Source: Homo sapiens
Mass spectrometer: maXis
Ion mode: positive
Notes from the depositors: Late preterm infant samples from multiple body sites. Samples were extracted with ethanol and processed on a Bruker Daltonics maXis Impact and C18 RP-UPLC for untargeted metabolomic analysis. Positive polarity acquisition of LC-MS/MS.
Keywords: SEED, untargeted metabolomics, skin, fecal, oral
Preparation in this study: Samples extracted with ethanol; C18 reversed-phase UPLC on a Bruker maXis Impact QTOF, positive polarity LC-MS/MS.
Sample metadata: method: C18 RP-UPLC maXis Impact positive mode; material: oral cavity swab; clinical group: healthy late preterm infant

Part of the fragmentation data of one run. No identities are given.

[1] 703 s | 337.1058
335.185 (12), 337.106 (100)

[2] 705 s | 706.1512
175.134 (6), 365.138 (54), 366.143 (11), 389.254 (6), 409.270 (6), 438.289 (6), 447.295 (7), 467.313 (5), 496.332 (8), 503.324 (5), 505.333 (6), 525.351 (6), 679.466 (6), 706.152 (100)

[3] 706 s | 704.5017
117.091 (13), 365.137 (100), 366.142 (18), 389.251 (11), 409.269 (14), 438.288 (17), 447.295 (12), 467.306 (12), 467.814 (10), 496.332 (10), 505.337 (13), 563.377 (12), 621.422 (12), 679.461 (13)

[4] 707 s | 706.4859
117.092 (5), 365.137 (36), 366.141 (8), 409.269 (4), 438.294 (5), 447.295 (5), 467.310 (6), 467.814 (4), 496.331 (4), 505.335 (8), 563.376 (4), 621.417 (4), 679.458 (7), 706.487 (100)

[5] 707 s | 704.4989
117.091 (19), 365.138 (100), 366.143 (16), 380.246 (17), 389.252 (17), 409.268 (21), 438.290 (23), 447.293 (29), 467.309 (22), 496.332 (16), 505.335 (20), 563.375 (20), 621.422 (16), 679.461 (19)

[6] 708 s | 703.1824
117.092 (46), 175.134 (37), 365.136 (100), 380.247 (45), 389.253 (31), 409.271 (40), 438.290 (54), 447.292 (51), 467.311 (41), 496.332 (29), 505.337 (36), 563.380 (37), 621.418 (39), 679.460 (50)

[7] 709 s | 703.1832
117.091 (50), 365.138 (100), 380.248 (46), 389.253 (52), 409.267 (54), 438.291 (59), 447.293 (63), 467.310 (75), 467.814 (44), 496.331 (51), 505.336 (51), 563.378 (58), 621.422 (47), 679.460 (78)

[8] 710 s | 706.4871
365.138 (17), 366.141 (4), 380.246 (4), 389.253 (4), 409.269 (5), 438.290 (7), 447.294 (6), 467.313 (5), 496.333 (5), 505.334 (6), 563.380 (5), 621.421 (5), 679.463 (6), 706.488 (100)

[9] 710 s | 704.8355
117.091 (30), 365.137 (100), 380.249 (29), 389.251 (34), 409.268 (36), 438.292 (47), 447.294 (48), 467.310 (50), 496.334 (34), 505.337 (39), 525.355 (31), 563.379 (32), 621.421 (35), 679.459 (39)

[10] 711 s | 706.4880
117.092 (4), 365.137 (13), 380.247 (4), 389.252 (5), 409.270 (6), 438.289 (7), 447.295 (6), 467.311 (6), 496.332 (5), 505.335 (5), 563.378 (4), 621.420 (5), 679.463 (5), 706.487 (100)

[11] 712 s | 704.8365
117.092 (44), 365.137 (100), 380.247 (38), 389.252 (43), 409.269 (57), 438.290 (59), 447.292 (63), 467.310 (58), 496.331 (45), 505.335 (54), 525.355 (36), 563.378 (49), 621.418 (52), 679.462 (59)

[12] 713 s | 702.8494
117.091 (58), 175.132 (52), 380.247 (74), 389.253 (66), 409.269 (86), 438.289 (100), 447.295 (88), 467.311 (90), 496.332 (73), 505.337 (80), 525.354 (63), 563.379 (64), 621.419 (83), 679.459 (87)

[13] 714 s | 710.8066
249.065 (5), 365.138 (42), 366.142 (14), 367.144 (4), 563.380 (4), 621.418 (6), 679.462 (5), 706.492 (4), 706.821 (20), 707.157 (100), 707.490 (66), 707.825 (27), 708.162 (8), 710.816 (8)

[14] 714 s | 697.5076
117.092 (69), 175.134 (55), 186.125 (41), 380.247 (62), 389.252 (55), 409.268 (63), 438.291 (100), 447.294 (68), 467.310 (75), 467.813 (42), 496.332 (60), 505.333 (52), 525.353 (41), 563.380 (39)

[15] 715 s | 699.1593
117.091 (80), 175.133 (57), 380.247 (63), 389.250 (68), 409.269 (82), 438.290 (100), 447.293 (87), 467.312 (80), 496.332 (78), 505.335 (72), 525.354 (51), 563.379 (59), 621.419 (63), 679.462 (74)

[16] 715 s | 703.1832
117.091 (68), 380.248 (53), 389.253 (69), 409.269 (88), 438.289 (100), 447.293 (84), 467.312 (81), 467.812 (50), 496.331 (77), 505.337 (71), 525.352 (53), 563.378 (59), 621.421 (70), 679.462 (80)

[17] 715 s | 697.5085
117.092 (86), 175.133 (69), 351.226 (47), 380.247 (70), 389.254 (63), 409.270 (84), 438.290 (82), 447.294 (100), 467.312 (87), 496.333 (71), 505.334 (67), 525.355 (54), 563.380 (48), 621.419 (55)

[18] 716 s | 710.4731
174.073 (2), 232.115 (2), 307.105 (2), 365.137 (14), 366.141 (4), 563.379 (2), 621.417 (2), 679.461 (2), 706.487 (15), 706.822 (100), 707.156 (66), 707.491 (30), 707.825 (9), 708.158 (3)

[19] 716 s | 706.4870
365.137 (6), 380.246 (4), 389.253 (4), 409.268 (5), 438.289 (5), 447.294 (5), 467.310 (5), 496.332 (5), 505.335 (4), 525.352 (3), 563.379 (4), 621.418 (5), 679.460 (5), 706.487 (100)

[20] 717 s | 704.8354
117.091 (67), 365.137 (70), 380.247 (58), 389.252 (74), 409.269 (84), 438.288 (99), 447.293 (100), 467.310 (90), 496.332 (61), 505.335 (86), 525.352 (62), 563.377 (73), 621.418 (80), 679.461 (86)

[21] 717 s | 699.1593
117.091 (67), 175.133 (54), 380.248 (57), 389.253 (64), 409.268 (75), 438.290 (78), 447.295 (100), 467.310 (77), 496.332 (65), 505.335 (71), 525.352 (44), 563.378 (64), 621.422 (45), 679.460 (55)

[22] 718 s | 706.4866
365.137 (5), 380.247 (4), 389.251 (4), 409.268 (5), 438.290 (5), 447.294 (5), 467.310 (5), 496.331 (4), 505.334 (4), 525.352 (3), 563.377 (4), 621.418 (5), 679.462 (5), 706.486 (100)

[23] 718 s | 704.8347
117.091 (66), 365.137 (82), 380.247 (63), 389.252 (78), 409.268 (96), 438.289 (100), 447.293 (99), 467.310 (100), 496.332 (91), 505.335 (85), 525.353 (67), 563.377 (73), 621.420 (86), 679.460 (94)

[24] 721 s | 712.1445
99.081 (45), 117.091 (54), 174.073 (46), 175.133 (44), 203.095 (38), 249.063 (61), 365.142 (55), 366.139 (44), 447.293 (75), 505.337 (57), 563.377 (52), 621.423 (65), 679.457 (91), 712.145 (100)

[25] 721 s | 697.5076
117.091 (66), 175.133 (50), 380.247 (77), 389.251 (60), 409.269 (92), 438.288 (100), 447.294 (78), 467.310 (93), 467.812 (44), 496.333 (69), 505.335 (68), 525.353 (47), 563.379 (51), 621.419 (44)

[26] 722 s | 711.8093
117.092 (60), 174.071 (40), 249.063 (37), 307.109 (35), 365.137 (64), 366.141 (54), 389.251 (36), 423.184 (38), 505.331 (47), 563.379 (54), 621.419 (61), 679.466 (58), 708.154 (37), 711.811 (100)

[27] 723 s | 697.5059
117.091 (60), 175.134 (55), 233.175 (48), 380.247 (86), 389.251 (80), 409.268 (100), 438.289 (89), 438.789 (53), 447.293 (77), 467.310 (97), 467.811 (47), 496.331 (83), 505.334 (79), 525.352 (56)

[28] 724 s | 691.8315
87.045 (27), 99.081 (28), 108.086 (100), 115.076 (49), 117.091 (96), 137.108 (57), 157.122 (45), 166.128 (37), 175.133 (67), 233.174 (32), 389.253 (32), 447.291 (38), 505.332 (39), 563.377 (28)

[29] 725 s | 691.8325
99.080 (41), 108.086 (91), 115.076 (53), 117.091 (100), 137.107 (57), 157.124 (57), 166.127 (47), 175.133 (66), 186.124 (31), 233.174 (58), 389.252 (41), 447.292 (44), 505.334 (52), 563.375 (40)

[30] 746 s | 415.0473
105.034 (27), 106.037 (3), 149.060 (100), 150.062 (10), 150.984 (10), 168.996 (4), 177.001 (4), 195.010 (8), 196.013 (3), 212.983 (10), 230.993 (4), 239.000 (17), 283.028 (23), 415.044 (4)

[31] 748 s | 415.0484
105.034 (37), 106.037 (3), 149.060 (100), 150.062 (8), 150.984 (12), 168.995 (5), 194.978 (4), 195.010 (10), 212.981 (9), 230.995 (6), 238.999 (26), 265.015 (5), 283.028 (25), 284.031 (5)
